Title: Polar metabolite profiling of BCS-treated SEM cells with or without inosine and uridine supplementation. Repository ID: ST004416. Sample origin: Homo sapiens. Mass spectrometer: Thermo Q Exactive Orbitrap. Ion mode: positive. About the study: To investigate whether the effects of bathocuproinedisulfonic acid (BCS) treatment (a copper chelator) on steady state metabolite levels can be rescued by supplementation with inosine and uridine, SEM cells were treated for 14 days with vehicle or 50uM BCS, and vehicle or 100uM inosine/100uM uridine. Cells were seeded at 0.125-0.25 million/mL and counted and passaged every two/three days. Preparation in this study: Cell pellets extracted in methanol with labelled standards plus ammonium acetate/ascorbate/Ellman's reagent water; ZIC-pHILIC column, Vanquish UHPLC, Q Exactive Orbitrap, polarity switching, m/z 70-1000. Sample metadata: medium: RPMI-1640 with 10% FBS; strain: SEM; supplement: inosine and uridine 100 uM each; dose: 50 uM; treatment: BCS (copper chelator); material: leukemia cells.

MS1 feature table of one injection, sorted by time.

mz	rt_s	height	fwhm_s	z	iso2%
740.521	175	1.8e5	12	-	-
502.040	177	3.1e5	12	-	-
876.925	177	2.4e5	6	-	-
124.039	177	2.2e5	15	-	-
869.980	177	1.7e5	6	-	-
332.331	177	1.5e5	8	-	-
482.905	178	4.6e5	15	-	-
395.399	178	2.0e5	29	-	-
446.229	179	2.9e5	26	-	-
822.634	179	1.9e5	15	-	-
325.102	179	1.6e5	7	-	-
204.123	179	1.4e5	8	-	-
356.066	179	1.4e5	8	-	-
846.902	180	6.5e5	16	1	36
313.102	180	2.7e5	17	-	-
188.092	180	2.2e5	21	-	-
225.196	180	1.4e5	12	-	-
748.524	180	1.2e5	13	-	-
875.917	181	2.8e5	22	-	-
261.130	181	1.9e5	10	-	-
172.141	181	1.6e5	45	-	-
825.486	181	1.6e5	14	-	-
167.093	181	1.5e5	15	-	-
247.088	181	1.4e5	55	-	-
102.055	182	4.8e5	14	-	-
518.819	182	2.2e5	9	-	-
343.187	182	1.7e5	13	-	-
258.080	183	5.6e5	39	-	-
446.003	183	4.6e5	23	-	-
487.005	183	2.4e5	20	-	-
449.980	183	2.2e5	24	-	-
311.073	183	2.2e5	8	-	-
309.126	183	2.2e5	45	-	-
826.497	183	1.8e5	7	2	-
240.086	183	1.7e5	20	-	-
217.070	183	1.6e5	10	-	-
708.487	183	1.6e5	15	-	-
314.180	183	1.2e5	10	-	-
446.223	185	2.3e5	47	-	-
139.050	185	2.2e5	26	-	-
609.386	185	1.7e5	6	-	-
708.543	185	1.2e5	17	-	-
445.936	186	3.4e5	45	-	-
477.309	186	2.1e5	14	-	-
521.337	186	1.8e5	14	-	-
328.138	186	1.6e5	29	-	-
121.039	186	1.6e5	22	-	-
202.180	187	3.6e5	23	-	-
245.095	187	2.1e5	43	-	-
195.076	187	2.0e5	15	-	-
795.570	187	1.9e5	15	-	-
315.087	187	1.8e5	14	-	-
213.087	187	1.7e5	41	-	-
137.071	187	1.4e5	14	-	-
449.968	188	7.1e5	51	-	-
411.944	188	3.5e5	37	-	-
446.019	188	3.0e5	45	-	-
473.278	188	1.5e5	8	-	-
412.936	189	3.9e5	33	-	-
202.107	189	3.6e5	44	-	-
71.939	189	3.4e5	41	-	-
98.071	189	2.7e5	15	-	-
445.927	189	2.2e5	11	-	-
420.319	189	1.3e5	33	-	-
246.114	189	1.2e5	26	-	-
149.071	190	2.5e5	16	-	-
282.279	190	1.0e5	11	-	-
111.493	192	2.3e5	44	-	-
213.098	192	2.3e5	18	-	-
140.082	192	2.0e5	6	-	-
184.097	192	2.0e5	45	-	-
156.065	192	1.6e5	6	-	-
146.117	192	1.5e5	21	-	-
377.734	192	1.5e5	7	-	-
502.041	193	5.3e5	8	-	-
170.096	193	1.5e5	67	-	-
450.973	193	1.4e5	10	-	-
447.941	193	1.4e5	18	-	-
90.547	193	1.2e5	30	-	-
101.071	194	1.7e5	29	-	-
771.606	194	1.4e5	8	-	-
147.080	194	1.2e5	14	-	-
237.169	194	1.2e5	9	-	-
72.050	195	1.6e5	22	-	-
287.233	195	1.4e5	12	-	-
214.091	195	1.4e5	13	-	-
230.248	195	1.2e5	18	-	-
841.947	196	6.7e5	49	1	-
350.326	196	1.3e5	14	-	-
322.295	196	1.2e5	13	-	-
184.169	196	1.1e5	7	-	-
118.065	196	1.0e5	10	-	-
198.087	197	2.6e5	38	-	-
91.054	197	1.6e5	56	-	-
197.128	197	1.4e5	7	-	-
136.039	197	1.3e5	48	-	-
243.099	197	1.1e5	9	-	-
203.062	197	9.9e4	14	-	-
445.726	198	3.4e5	25	-	-
84.620	198	2.0e5	25	-	-
